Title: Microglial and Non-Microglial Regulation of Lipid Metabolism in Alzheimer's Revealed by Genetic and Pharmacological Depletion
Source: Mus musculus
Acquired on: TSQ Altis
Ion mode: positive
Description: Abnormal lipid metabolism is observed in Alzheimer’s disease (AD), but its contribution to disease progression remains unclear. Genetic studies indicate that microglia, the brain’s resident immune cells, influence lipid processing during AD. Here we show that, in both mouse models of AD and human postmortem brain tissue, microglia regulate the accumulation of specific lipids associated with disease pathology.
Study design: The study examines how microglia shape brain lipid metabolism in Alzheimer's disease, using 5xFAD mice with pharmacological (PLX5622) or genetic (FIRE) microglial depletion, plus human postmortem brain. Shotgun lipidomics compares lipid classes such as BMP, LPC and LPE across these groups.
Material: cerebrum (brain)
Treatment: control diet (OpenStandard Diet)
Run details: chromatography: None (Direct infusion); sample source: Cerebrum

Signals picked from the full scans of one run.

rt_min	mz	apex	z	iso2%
5.50	988.0	2.0e5	-	-
5.50	973.1	2.0e5	-	-
5.50	995.0	1.5e5	-	-
5.52	920.2	2.0e5	-	-
5.52	991.5	2.0e5	-	-
5.52	935.9	1.6e5	-	-
5.53	980.1	1.9e5	-	-
5.54	986.6	2.2e5	-	-
5.54	908.0	2.1e5	-	-
5.54	992.5	2.1e5	-	-
5.54	964.2	1.9e5	-	-
5.54	902.3	1.8e5	-	-
5.54	937.1	1.8e5	-	-
5.54	918.2	1.6e5	-	-
5.54	618.0	1.6e5	-	-
5.54	685.1	1.3e5	-	-
5.56	636.4	2.2e5	-	-
5.56	627.6	2.0e5	-	-
5.56	948.6	2.0e5	-	-
5.57	892.9	2.2e5	-	-
5.57	951.0	1.8e5	-	-
5.58	635.1	2.2e5	-	-
5.58	932.0	2.1e5	-	-
5.58	883.1	2.1e5	-	-
5.58	982.4	2.0e5	-	-
5.58	998.4	2.0e5	-	-
5.58	905.9	2.0e5	-	-
5.58	984.3	1.9e5	-	-
5.58	959.1	1.9e5	-	-
5.58	955.6	1.8e5	-	-
5.58	639.9	1.7e5	-	-
5.60	934.3	2.1e5	-	-
5.60	612.8	2.1e5	-	-
5.60	983.8	1.9e5	-	-
5.60	976.6	1.9e5	-	-
5.60	995.8	1.9e5	-	-
5.61	667.1	2.2e5	-	-
5.61	962.5	2.1e5	-	-
5.61	957.0	1.8e5	-	-
5.61	641.7	1.7e5	-	-
5.61	936.2	1.5e5	-	-
5.62	922.6	2.1e5	-	-
5.62	949.1	2.0e5	-	-
5.62	921.8	1.7e5	-	-
5.64	943.7	2.0e5	-	-
5.64	970.3	2.0e5	-	-
5.64	985.2	1.8e5	-	-
5.64	965.5	1.7e5	-	-
5.65	938.9	2.1e5	-	-
5.65	715.8	2.0e5	-	-
5.65	616.5	1.9e5	-	-
5.65	864.0	1.7e5	-	-
5.65	638.8	1.6e5	-	-
5.66	985.5	2.2e5	-	-
5.66	662.8	2.1e5	-	-
5.66	686.0	2.1e5	-	-
5.66	905.1	2.1e5	-	-
5.66	998.8	1.7e5	-	-
5.66	636.0	1.6e5	-	-
5.68	928.4	2.1e5	-	-
5.68	886.3	2.0e5	-	-
5.68	661.9	1.8e5	-	-
5.68	945.1	1.8e5	-	-
5.69	903.7	2.2e5	-	-
5.69	940.6	2.1e5	-	-
5.69	642.4	2.1e5	-	-
5.69	988.4	2.0e5	-	-
5.69	948.9	1.9e5	-	-
5.69	609.8	1.9e5	-	-
5.69	967.3	1.1e5	-	-
5.70	909.0	2.2e5	-	-
5.70	923.2	1.9e5	-	-
5.70	927.2	1.9e5	-	-
5.70	660.1	1.9e5	-	-
5.70	926.2	1.9e5	-	-
5.70	911.0	1.8e5	-	-
5.70	643.1	1.5e5	-	-
5.72	968.6	2.1e5	-	-
5.72	957.4	1.9e5	-	-
5.72	987.6	1.9e5	-	-
5.72	658.8	1.8e5	-	-
5.72	939.3	1.8e5	-	-
5.72	963.3	1.8e5	-	-
5.72	966.7	1.6e5	-	-
5.73	917.5	2.1e5	-	-
5.73	902.3	2.0e5	1	-
5.73	666.6	1.9e5	-	-
5.73	646.2	1.8e5	-	-
5.73	627.7	1.5e5	-	-
5.73	953.1	1.5e5	-	-
5.74	684.8	2.1e5	-	-
5.74	955.0	2.0e5	-	-
5.74	967.9	1.9e5	-	-
5.74	948.4	1.9e5	1	-
5.74	931.6	1.8e5	-	-
5.74	993.5	1.7e5	-	-
5.74	954.2	1.6e5	-	-
5.76	611.7	2.1e5	-	-
5.76	986.4	2.1e5	-	-
5.76	606.4	2.0e5	-	-
